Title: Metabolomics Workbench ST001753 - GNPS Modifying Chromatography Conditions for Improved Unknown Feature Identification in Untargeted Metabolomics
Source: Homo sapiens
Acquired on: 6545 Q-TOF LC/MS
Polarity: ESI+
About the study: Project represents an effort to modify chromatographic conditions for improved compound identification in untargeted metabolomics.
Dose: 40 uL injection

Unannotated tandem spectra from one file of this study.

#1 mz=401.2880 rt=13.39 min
384.282 = 9
366.272 = 8
271.200 = 20
227.199 = 13
199.204 = 29
175.143 = 100
158.115 = 12
156.136 = 6
86.117 = 31
60.074 = 6

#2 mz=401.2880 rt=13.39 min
384.282 = 9
366.271 = 11
271.201 = 17
227.200 = 12
199.204 = 31
175.143 = 100
158.115 = 10
156.136 = 6
86.117 = 34
60.074 = 6

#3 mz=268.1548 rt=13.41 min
226.132 = 35
191.094 = 100
165.078 = 30
145.088 = 97
116.129 = 45
98.118 = 42
74.080 = 50
72.100 = 82
58.084 = 8
56.068 = 85

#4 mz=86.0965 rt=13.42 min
69.089 = 2
68.068 = 3
57.076 = 3
56.953 = 2
56.068 = 4
44.066 = 88
44.030 = 4
43.071 = 100
42.051 = 4
41.055 = 98

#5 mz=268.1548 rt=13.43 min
226.131 = 33
191.094 = 100
165.078 = 26
145.088 = 90
116.129 = 37
98.118 = 47
74.080 = 43
72.100 = 80
58.084 = 8
56.068 = 80

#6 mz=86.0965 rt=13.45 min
71.091 = 1
68.070 = 1
57.075 = 4
56.067 = 3
45.009 = 3
44.066 = 100
44.030 = 1
43.071 = 92
41.055 = 80

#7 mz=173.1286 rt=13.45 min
128.129 = 10
87.076 = 9
86.117 = 100
72.063 = 13
70.048 = 6
60.063 = 97
58.083 = 8
44.066 = 69
43.071 = 11
42.050 = 11

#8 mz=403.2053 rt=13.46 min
386.200 = 72
369.175 = 19
352.148 = 23
272.159 = 24
229.117 = 16
175.143 = 100
158.115 = 18
112.108 = 13
87.076 = 17
70.084 = 19

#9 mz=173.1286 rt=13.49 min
128.128 = 10
95.093 = 10
87.076 = 18
86.116 = 63
73.060 = 15
72.063 = 19
70.048 = 13
60.063 = 100
45.061 = 8
44.066 = 56

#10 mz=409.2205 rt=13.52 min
350.205 = 3
297.162 = 8
296.159 = 100
278.148 = 12
237.122 = 5
226.125 = 3
225.122 = 88
208.096 = 7
197.127 = 5
110.093 = 5

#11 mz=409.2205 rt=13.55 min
350.204 = 5
297.162 = 7
296.159 = 100
278.149 = 11
237.122 = 3
226.126 = 6
225.123 = 91
208.096 = 6
197.127 = 7
110.093 = 6

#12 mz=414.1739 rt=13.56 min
397.169 = 28
369.176 = 26
289.186 = 66
272.159 = 43
175.143 = 64
158.116 = 38
115.108 = 28
112.109 = 78
95.081 = 31
70.084 = 100

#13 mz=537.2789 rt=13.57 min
529.280 = 13
509.301 = 12
426.266 = 25
409.241 = 57
381.246 = 9
296.159 = 95
225.122 = 100
208.096 = 9
197.127 = 11
110.093 = 8

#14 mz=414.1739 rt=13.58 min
397.171 = 26
289.186 = 70
272.159 = 27
238.108 = 25
175.143 = 54
158.116 = 36
112.108 = 49
110.093 = 45
95.081 = 38
70.085 = 100

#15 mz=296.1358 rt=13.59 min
232.143 = 29
225.122 = 100
208.095 = 30
207.111 = 22
197.126 = 39
195.112 = 14
179.117 = 28
167.116 = 19
152.105 = 19
110.093 = 53

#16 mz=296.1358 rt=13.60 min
232.142 = 22
225.122 = 100
208.096 = 47
197.127 = 39
195.112 = 23
179.117 = 32
167.117 = 22
166.084 = 18
152.105 = 22
110.093 = 63

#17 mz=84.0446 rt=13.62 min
67.074 = 5
66.051 = 3
57.069 = 4
56.960 = 6
56.068 = 100
55.963 = 3
55.072 = 3
51.958 = 3
42.051 = 8
41.055 = 25

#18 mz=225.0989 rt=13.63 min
195.111 = 17
179.116 = 24
167.116 = 39
152.105 = 18
122.094 = 31
110.093 = 100
95.082 = 14
82.073 = 18
69.064 = 19
60.063 = 26

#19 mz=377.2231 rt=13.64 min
229.154 = 23
225.123 = 100
208.095 = 25
197.128 = 29
179.117 = 14
175.143 = 43
167.116 = 21
158.116 = 17
110.093 = 58
86.117 = 29

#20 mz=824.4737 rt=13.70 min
824.472 = 100
820.615 = 3
820.112 = 2
810.877 = 5
809.612 = 2
804.847 = 5
756.172 = 2
650.291 = 2
549.431 = 1
175.118 = 2

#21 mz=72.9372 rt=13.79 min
72.937 = 100
58.054 = 3
57.058 = 14
56.965 = 4
56.057 = 5
56.049 = 6
55.935 = 82
55.055 = 11
55.020 = 4
42.034 = 9

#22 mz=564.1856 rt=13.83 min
564.187 = 100
518.271 = 4
482.268 = 4
388.153 = 72
234.085 = 4
176.081 = 9
149.080 = 7
148.084 = 7
148.049 = 10
60.044 = 4

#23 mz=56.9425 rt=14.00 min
56.942 = 100
42.034 = 95
41.026 = 4

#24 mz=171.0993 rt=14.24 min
140.964 = 34
138.975 = 46
138.951 = 27
122.970 = 74
120.948 = 27
117.023 = 100
111.082 = 27
94.976 = 48
67.954 = 30
52.949 = 26

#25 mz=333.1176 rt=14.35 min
333.116 = 100
315.133 = 13
287.109 = 2
276.110 = 2
275.110 = 27
274.107 = 3
273.122 = 16
255.113 = 3
245.129 = 1
72.081 = 2

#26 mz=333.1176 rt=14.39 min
333.115 = 100
315.134 = 10
276.115 = 1
275.110 = 30
274.107 = 1
273.122 = 11
255.111 = 2
116.069 = 2
110.070 = 3
86.098 = 1

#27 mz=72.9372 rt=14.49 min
72.937 = 100
58.061 = 14
58.042 = 5
57.058 = 9
56.058 = 4
55.935 = 64
44.050 = 9
43.018 = 5
42.033 = 6
41.014 = 5

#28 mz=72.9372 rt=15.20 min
72.937 = 100
58.030 = 3
57.058 = 17
56.964 = 6
55.935 = 83
55.053 = 11
45.033 = 3
43.036 = 4
42.033 = 3
41.038 = 3

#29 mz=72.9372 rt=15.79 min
72.937 = 100
70.064 = 7
57.058 = 15
56.964 = 7
56.059 = 5
56.049 = 12
55.934 = 53
44.993 = 8
43.054 = 4
42.034 = 15

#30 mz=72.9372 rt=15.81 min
72.937 = 100
57.988 = 3
57.057 = 43
56.049 = 6
55.955 = 5
55.934 = 74
55.055 = 31
44.050 = 5
42.034 = 25
40.027 = 4
